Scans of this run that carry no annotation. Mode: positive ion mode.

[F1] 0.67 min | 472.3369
strong (>30%): 97.0789 292.2005 376.2617
medium (5-30%): 209.1469 218.1293 275.1719 293.1860 293.2025 302.1870 302.2065 353.1398 413.2472 431.2143 431.2468 435.9874 455.2914
weak (<5%): 125.0712

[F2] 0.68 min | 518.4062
strong (>30%): 143.1549
medium (5-30%): 143.1185
weak (<5%): 84.0825 142.1284 143.1321 184.0708 195.0397 281.1838 351.1757 398.1950 417.1519

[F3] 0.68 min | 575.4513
strong (>30%): 142.1596 200.2010 575.4531
medium (5-30%): 376.2605 497.1508 502.1414 558.2007
weak (<5%): 184.0766 199.1439 200.1423 292.2120 381.2662 446.0830 474.1140 515.1514 515.2686 557.1762 573.6347

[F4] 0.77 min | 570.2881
strong (>30%): 195.0363 570.2889
medium (5-30%): 116.9688
weak (<5%): 134.9784 152.9895 376.2594

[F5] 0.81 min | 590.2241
strong (>30%): 590.2281
medium (5-30%): 313.1218 369.1815 534.1675 544.1908
weak (<5%): 176.0108 181.0267 227.0464 283.1123 390.9748 396.0781 478.1063 488.1235 530.0724 531.1697 549.1052 549.1465 588.3748

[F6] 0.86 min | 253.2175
strong (>30%): 59.0638 116.9686 195.0362
medium (5-30%): 134.9783 253.2179
weak (<5%): 88.9373 114.9551 137.1325 141.0905 152.9895 153.1248 169.1205 191.1790 197.1151 197.1541 209.1900 211.1487 235.2091

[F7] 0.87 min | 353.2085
strong (>30%): 232.9815 353.2066
medium (5-30%): 146.8750 148.8882 195.0379 233.0060 252.1346 293.0022 293.0130 300.2357
weak (<5%): 127.0883 143.1152 153.1234 282.2216 293.0514

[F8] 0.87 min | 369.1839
strong (>30%): 313.1223 369.1818
medium (5-30%): 83.0511 175.0150 257.0577
weak (<5%): 55.0641 105.0722 119.0519 121.0673 129.0700 147.1177 161.0119 175.0351 193.0865 195.0422 241.0640 287.1255 328.1374

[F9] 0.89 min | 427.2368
strong (>30%): 59.0636 427.2366
medium (5-30%): 232.9924 390.9767
weak (<5%): 214.9461

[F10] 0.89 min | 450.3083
strong (>30%): 59.0613 394.0926 409.1794
medium (5-30%): 147.1194 195.0304 338.0423 392.2646 393.0927 433.1627 433.1862
weak (<5%): 196.0354

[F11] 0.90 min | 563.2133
strong (>30%): 195.0357
medium (5-30%): 59.0664 116.9670 134.9786 545.2751
weak (<5%): 195.0591 326.9872 369.0487 371.0568 501.1452 503.0606

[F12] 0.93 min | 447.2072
strong (>30%): 447.2080
medium (5-30%): 165.0316 195.0374 253.0837 297.1243 353.1906 368.9928 391.1469 423.9616 429.0083
weak (<5%): 116.9668 143.0898 232.9825 241.0653 241.9400 253.2291 405.9542

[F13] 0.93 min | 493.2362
strong (>30%): 331.1294 395.1034 451.1670
medium (5-30%): 175.0148 339.0389 377.0934 387.1930 433.1553
weak (<5%): 147.0217 181.0231 184.0713 195.0343 231.0769 275.0652 313.1191 369.1850 437.1485 491.6545

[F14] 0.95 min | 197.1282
strong (>30%): 88.9393 113.0337 116.9693 155.0835 155.0940 197.1306
medium (5-30%): 113.0461 117.9705 118.9758 137.0566 155.1232
weak (<5%): 67.0549

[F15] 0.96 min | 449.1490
strong (>30%): 337.0214 393.0871 449.1551
medium (5-30%): 83.0514 149.0454 195.0328 369.0016 387.0080 430.9971 431.0190
weak (<5%): 131.0880 141.0705 260.9949

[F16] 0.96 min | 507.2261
strong (>30%): 451.1604
medium (5-30%): 116.9686 117.0100 175.0258 195.0345 331.1294 331.1623 377.0878 433.1573 433.1750 446.9859
weak (<5%): 339.0393 395.1016

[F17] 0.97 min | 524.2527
strong (>30%): 451.1666
medium (5-30%): 331.1328 387.1927 395.1025 433.1549 507.2276 524.2490
weak (<5%): 165.0291 175.0174 339.0441 377.0937 449.7528

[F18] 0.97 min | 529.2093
strong (>30%): 409.1751 473.1470 529.2137
medium (5-30%): 473.1783
weak (<5%): 195.0361 469.0638

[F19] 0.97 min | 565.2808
strong (>30%): 195.0357 371.0548 565.2809
medium (5-30%): 59.0637 310.9951 329.0074 509.2164
weak (<5%): 116.9685 192.8995 252.9542 268.9479 295.0052 369.8950 451.1687

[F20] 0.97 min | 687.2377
strong (>30%): 195.0365 687.2417
medium (5-30%): 116.9722 626.9661 627.1241

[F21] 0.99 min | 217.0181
strong (>30%): 217.0174
medium (5-30%): 158.0131

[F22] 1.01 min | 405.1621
strong (>30%): 349.0977 405.1598
medium (5-30%): 116.9690 175.0159 195.0352 293.0330
weak (<5%): 55.0565 57.0722 119.0262 211.1115 211.1658 231.0767 322.1765 345.0106 361.2452 386.9341

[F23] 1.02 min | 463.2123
strong (>30%): 463.2136
medium (5-30%): 59.0651 116.9688 195.0345 421.1963 444.9937 446.1202
weak (<5%): 208.0381 219.1230 223.0863 269.0989 269.1394 281.0533 384.9845 402.9685 422.1306

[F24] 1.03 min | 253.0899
strong (>30%): 59.0639 116.9680 195.0361
medium (5-30%): 134.9782 253.0904
weak (<5%): 88.9370 114.9539 152.9906

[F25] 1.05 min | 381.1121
strong (>30%): 381.1070
medium (5-30%): 195.0362 195.1288 239.1328 257.1677 260.9567 280.1612 298.0760 299.1559 303.9713 321.1404

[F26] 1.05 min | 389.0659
strong (>30%): 116.9684 195.0363
medium (5-30%): 371.0543 389.0671
weak (<5%): 134.9791 152.9908 329.0072

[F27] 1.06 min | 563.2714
strong (>30%): 563.2672
medium (5-30%): 59.0655 195.0356 369.0406 371.0471 503.0606 503.1318
weak (<5%): 116.9706 184.0703 369.0483 503.0385 503.1872 503.2346

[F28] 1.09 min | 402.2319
strong (>30%): 59.0644 60.0885 198.9627 257.0005 385.2779 402.2317
medium (5-30%): 159.0676 205.1611 208.1704 275.0190 289.0674 300.9789 300.9919 319.2271 342.0990 360.2111 385.1643 385.1906

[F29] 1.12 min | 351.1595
strong (>30%): 193.0668 259.0747 277.0841 351.1564
medium (5-30%): 133.0270 149.0231 205.1007 218.0670 221.0936 231.0853 233.0587 233.0848
weak (<5%): 202.0977

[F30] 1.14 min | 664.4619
strong (>30%): 664.4623
medium (5-30%): 470.3110 561.1373 647.4454
weak (<5%): 133.0843 184.0750 219.1275 233.1918 277.2145 309.1912 447.2508 468.3128 469.3116 470.3374 535.3102 561.1658 604.1297 647.4173

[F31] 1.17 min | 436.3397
strong (>30%): 195.0343 376.2635 377.1281 383.3098 419.3140 436.3387
medium (5-30%): 84.0869 116.9844 191.0686 196.0484 223.1682 261.0522 263.1841 271.2069 353.2012 359.1351 365.2748 376.2839

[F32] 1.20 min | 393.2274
strong (>30%): 149.0231 376.2600
medium (5-30%): 310.2112 393.2238
weak (<5%): 115.0731 116.9735 167.0370 183.0516 209.1281 218.1323 232.9782 275.1911 279.1730 292.2021 293.1801 293.1983 357.0099 375.0813

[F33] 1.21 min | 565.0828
strong (>30%): 371.0536
medium (5-30%): 195.0351 310.9970 329.0069 565.0853
weak (<5%): 116.9685 268.9490 353.0461

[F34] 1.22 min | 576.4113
strong (>30%): 518.3262 576.4125
medium (5-30%): 184.0738 233.1883 277.2165 447.2606 559.3790
weak (<5%): 104.1063 133.0829 165.0887 195.0386 460.2672 500.3157 516.0143 516.1970 516.2226 535.1974 559.4059

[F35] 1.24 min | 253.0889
strong (>30%): 59.0640 116.9687 195.0361
medium (5-30%): 134.9788 253.0880
weak (<5%): 88.9385 114.9518 152.9892 177.0224 211.1510

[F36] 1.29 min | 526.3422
strong (>30%): 526.3430
medium (5-30%): 337.2731 385.2776 467.2732
weak (<5%): 81.0786 86.0982 93.0714 145.1050 162.9476 208.0110 287.2646 311.2557 343.2811 476.3016 502.2738

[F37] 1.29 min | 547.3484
strong (>30%): 547.3482
medium (5-30%): 184.0726 185.0761 186.0780 529.3404
weak (<5%): 86.0987 124.9977 187.0814 195.0398 427.0095 487.0319 487.0596

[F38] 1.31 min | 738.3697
strong (>30%): 544.3410
medium (5-30%): 184.0735 526.3298 738.3682
weak (<5%): 104.1083

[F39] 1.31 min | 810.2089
strong (>30%): 616.1765 810.2089
medium (5-30%): 184.0741 538.3298
weak (<5%): 104.1103 464.4712 476.3108 544.3309 550.3355 557.1669 563.3151 616.2191

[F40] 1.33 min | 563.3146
strong (>30%): 563.3152
medium (5-30%): 104.1089 343.1945 479.1901 526.3305
weak (<5%): 86.0992 162.9480 184.0720 222.0185 240.0995 383.1835 463.1938 523.2119 524.6749 526.2565 533.7775 544.3388 550.3358

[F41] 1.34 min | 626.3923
strong (>30%): 568.3403
medium (5-30%): 184.0731 550.3352 566.3102 626.3983
weak (<5%): 104.1081 463.2018 507.2389 510.2846 566.5280 566.5547 574.3085

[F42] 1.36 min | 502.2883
strong (>30%): 361.2754 502.2892
medium (5-30%): 119.0836 124.9992 163.0137 269.2287 361.3086 443.2634 484.2843
weak (<5%): 71.0770 81.0799 86.0993 129.0708 133.1002 171.1104 181.0259 199.0364 360.1585

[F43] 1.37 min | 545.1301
strong (>30%): 184.0738 526.3299
medium (5-30%): 86.0991 104.1083 125.0000 185.0773 527.3365
weak (<5%): 105.1116 166.0646 258.1101 542.6205 542.6437 543.5941 543.6218

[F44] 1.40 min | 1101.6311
strong (>30%): 1101.6316
medium (5-30%): 558.2975 582.2964 1088.6754
weak (<5%): 499.2271 523.2218 544.3401 545.3441 558.3455 567.3219 1042.5575

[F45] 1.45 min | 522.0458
strong (>30%): 184.0735 503.3342
medium (5-30%): 104.1077 105.1105 125.0004 185.0769 504.3400
weak (<5%): 60.0833 86.0998 186.0787 258.1085 338.2792 444.2654 519.7195

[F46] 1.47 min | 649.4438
strong (>30%): 649.4504
medium (5-30%): 104.1083 105.1113 551.8201 552.3174 559.3026 567.3239
weak (<5%): 455.1902 486.2105 502.3474 508.2478 508.2690 520.3474 542.3245 544.3796 546.1763 589.2789 589.3084

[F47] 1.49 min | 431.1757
strong (>30%): 237.0840 431.1751
medium (5-30%): 116.9674 195.0358 223.0556 243.0215 271.2019 319.0568 375.1131
weak (<5%): 134.9742 147.1232 159.0811 215.1434 279.1259 283.1472 319.0450 335.1748 375.1562

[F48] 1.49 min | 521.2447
strong (>30%): 184.0737 503.3349
medium (5-30%): 104.1081 125.0007 185.0764
weak (<5%): 86.0981 105.1117 166.0633 337.2693 338.2777 502.3284 519.6907 519.7121

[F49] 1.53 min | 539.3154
strong (>30%): 539.3140
medium (5-30%): 104.1081 502.3275 509.7774
weak (<5%): 86.1037 162.9454 184.0724 240.1056 313.2766 319.1965 343.1970 455.1826 455.2028 473.2008 479.1762 502.3486 534.2715 537.6335

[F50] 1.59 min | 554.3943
strong (>30%): 184.0736 496.3397
medium (5-30%): 554.3932
weak (<5%): 124.9995 478.3287

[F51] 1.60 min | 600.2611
strong (>30%): 600.2625
medium (5-30%): 59.0655 497.2298 518.3334 559.1654
weak (<5%): 104.1094 459.2644 518.3116 534.2797

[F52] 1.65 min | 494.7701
strong (>30%): 184.0728 478.3317
medium (5-30%): 104.1082 258.1196
weak (<5%): 124.9982 473.2697

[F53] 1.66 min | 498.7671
strong (>30%): 184.0737 185.0771 186.0787 480.3374
medium (5-30%): 86.0987 104.1083 105.1112 125.0008 315.2819
weak (<5%): 60.0849 126.0038 127.0027 166.0632 313.2729 314.2785 421.2598 478.3295 496.7708

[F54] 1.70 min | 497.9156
strong (>30%): 184.0736 185.0774 479.3338
medium (5-30%): 86.0992 104.1082 105.1115 125.0013 314.2774
weak (<5%): 60.0836 87.1029 166.0651 258.1087 313.2756 314.3124 420.2574 480.3336 495.7609 495.7894

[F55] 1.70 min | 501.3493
strong (>30%): 184.0860 442.2803 501.3486
medium (5-30%): 184.0751 185.0758 186.0812 483.3411

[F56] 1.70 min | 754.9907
strong (>30%): 754.9949
medium (5-30%): 104.1089 184.0747 459.2510 478.3308 496.3407 518.3237
weak (<5%): 386.0664 496.3927 518.3584 598.8975

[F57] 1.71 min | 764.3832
strong (>30%): 570.3572
medium (5-30%): 104.1088 184.0750 764.3858
weak (<5%): 105.1126 313.2654 431.1831 479.3406 486.7802 496.3431 515.3198 515.8110 516.3162 516.8239 524.7126 535.2846 552.3439 762.0662

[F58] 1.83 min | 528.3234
strong (>30%): 469.2928 528.3226
medium (5-30%): 104.1082 339.2912 387.2901 425.2676 478.3254 498.7806 504.3498 510.2990
weak (<5%): 161.0184 313.2756 321.2137 345.2993 431.1872 457.2049 475.2156 487.2129

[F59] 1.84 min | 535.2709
strong (>30%): 535.2699
medium (5-30%): 59.0634
weak (<5%): 59.0871 104.1086 184.0706 195.0379 229.0015 232.9837 414.9637 435.1713 445.1990 457.2116 475.2100 475.2337 476.2238 477.2122 533.5882 533.6248

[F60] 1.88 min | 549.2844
strong (>30%): 549.2907
medium (5-30%): 59.0646 184.0744 485.2650
weak (<5%): 59.0872 104.1116 124.9992 185.0762 195.0361 229.0064 237.1156 339.2946 490.2417 504.3411 505.3458 531.3674 547.5892

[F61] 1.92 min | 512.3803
strong (>30%): 184.0725 185.0766 186.0771
medium (5-30%): 104.1088 125.0020 494.3525
weak (<5%): 86.0991 105.1118 106.1113 329.2921 344.1955

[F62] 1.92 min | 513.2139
strong (>30%): 457.1520 513.2202
medium (5-30%): 232.9854 250.9848 319.1947
weak (<5%): 148.8877 319.2192 337.2069 393.1068 393.1843

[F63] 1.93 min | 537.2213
strong (>30%): 343.1966 537.2250
medium (5-30%): 232.9827 477.1844
weak (<5%): 104.1076 146.8708 148.8886 195.0374 229.0022 250.9896 281.0504 319.2011 435.1653 436.1777 478.2081 492.2354 495.2027 529.3611

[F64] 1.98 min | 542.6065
strong (>30%): 483.2522 484.3674
medium (5-30%): 104.1093 184.0755 219.1727 220.1791 337.2750 339.2983 458.2009 459.2061 483.3594 504.3488 505.3496 506.3434 507.3441 512.7955 540.1439 540.6439

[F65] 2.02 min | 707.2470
strong (>30%): 427.0134 457.1535 513.2176 707.2512
medium (5-30%): 217.0183
weak (<5%): 146.8729 146.9819 232.9855 324.9039 327.2927 393.1993 445.0227 455.7082 473.2671 512.3603 513.3632 566.7854 689.2519

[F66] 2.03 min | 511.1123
strong (>30%): 184.0734 492.3455
medium (5-30%): 104.1075 125.0012 166.0646 185.0756 327.2909 328.2909 493.3517
weak (<5%): 60.0867 86.0971 258.1182 390.9636 433.2773 508.7314

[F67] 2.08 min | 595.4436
strong (>30%): 184.0728 401.1949 595.4406
medium (5-30%): 86.0986 104.1105 510.3542 535.2050 535.2912 537.3857 577.4731
weak (<5%): 86.1100 314.9837 327.2958 437.1823 524.3859 535.1786 554.3145 577.4553

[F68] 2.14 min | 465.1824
strong (>30%): 213.0528 259.0141 465.1819
medium (5-30%): 113.0017 117.0111 147.0207 195.0409 409.1240
weak (<5%): 83.0507 159.0191 165.0297 192.9654 223.0606 224.0675 229.0117 283.0498 373.1130 447.1716

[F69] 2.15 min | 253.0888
strong (>30%): 59.0641 116.9687 195.0360
medium (5-30%): 134.9790 253.0893
weak (<5%): 58.8900 88.9377 114.9529 152.9917

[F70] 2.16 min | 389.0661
strong (>30%): 116.9687 195.0368
medium (5-30%): 371.0555 389.0656
weak (<5%): 134.9792 152.9895 329.0075

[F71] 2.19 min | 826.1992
strong (>30%): 632.1732 826.2038
medium (5-30%): 616.1761
weak (<5%): 573.1599 614.1589 614.1923 631.1539 631.1967 648.1900 808.1895

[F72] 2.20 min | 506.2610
strong (>30%): 321.0288 377.0927 433.1540 489.2159
medium (5-30%): 147.0209
weak (<5%): 129.0103 175.0155 241.0613 244.9976 254.9788 347.0815

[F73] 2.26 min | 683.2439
strong (>30%): 195.0359 427.0132 683.2487
medium (5-30%): 116.9686 445.0264 487.2820 488.2873 546.3566 547.3571 554.3342 554.8414
weak (<5%): 104.1087 324.9088 506.2982 563.3203 623.0479 627.1874 681.0688

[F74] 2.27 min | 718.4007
strong (>30%): 184.0737 524.3730
medium (5-30%): 718.4016
weak (<5%): 506.3618

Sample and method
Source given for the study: Homo sapiens/Rattus norvegicus
Run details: method: QTOF positive mode
Dataset: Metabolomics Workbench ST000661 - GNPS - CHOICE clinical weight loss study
